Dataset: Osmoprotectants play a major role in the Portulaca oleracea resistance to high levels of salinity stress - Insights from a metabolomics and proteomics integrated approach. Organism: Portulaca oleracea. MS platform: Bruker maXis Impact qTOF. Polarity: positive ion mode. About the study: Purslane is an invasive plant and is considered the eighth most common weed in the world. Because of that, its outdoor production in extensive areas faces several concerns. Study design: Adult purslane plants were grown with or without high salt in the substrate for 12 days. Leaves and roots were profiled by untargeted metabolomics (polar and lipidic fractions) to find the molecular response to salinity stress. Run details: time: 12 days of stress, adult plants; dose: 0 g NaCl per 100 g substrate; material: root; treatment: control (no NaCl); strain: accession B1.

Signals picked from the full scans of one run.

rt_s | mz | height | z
904 | 360.323 | 6.9e2 | -
904 | 1013.724 | 7.0e2 | -
905 | 378.900 | 8.2e2 | -
905 | 850.696 | 1.0e3 | -
905 | 839.099 | 1.0e3 | -
906 | 855.621 | 8.8e2 | -
906 | 388.253 | 8.6e2 | -
906 | 781.058 | 8.5e2 | -
906 | 297.242 | 8.0e2 | -
906 | 751.534 | 7.3e2 | -
906 | 368.426 | 7.7e2 | -
906 | 758.217 | 7.4e2 | -
907 | 482.404 | 8.2e2 | -
907 | 306.894 | 9.1e2 | -
907 | 867.620 | 8.8e2 | 2
907 | 642.466 | 8.8e2 | -
907 | 874.967 | 8.6e2 | -
908 | 587.356 | 1.1e3 | -
908 | 758.884 | 9.8e2 | -
908 | 324.152 | 8.6e2 | -
909 | 430.913 | 9.6e2 | -
909 | 836.608 | 7.6e2 | -
909 | 739.871 | 7.2e2 | -
909 | 696.655 | 6.9e2 | -
910 | 642.802 | 7.6e2 | -
910 | 681.491 | 1.1e3 | -
910 | 720.190 | 7.1e2 | -
911 | 470.331 | 1.1e3 | -
911 | 664.463 | 8.4e2 | -
911 | 897.139 | 8.8e2 | -
911 | 526.429 | 7.7e2 | -
911 | 468.389 | 6.9e2 | -
912 | 739.202 | 9.4e2 | 3
912 | 300.929 | 8.7e2 | -
912 | 838.597 | 8.4e2 | -
912 | 693.492 | 7.1e2 | -
912 | 836.272 | 7.0e2 | -
912 | 344.227 | 1.0e3 | -
912 | 479.236 | 7.3e2 | -
913 | 806.722 | 1.1e3 | -
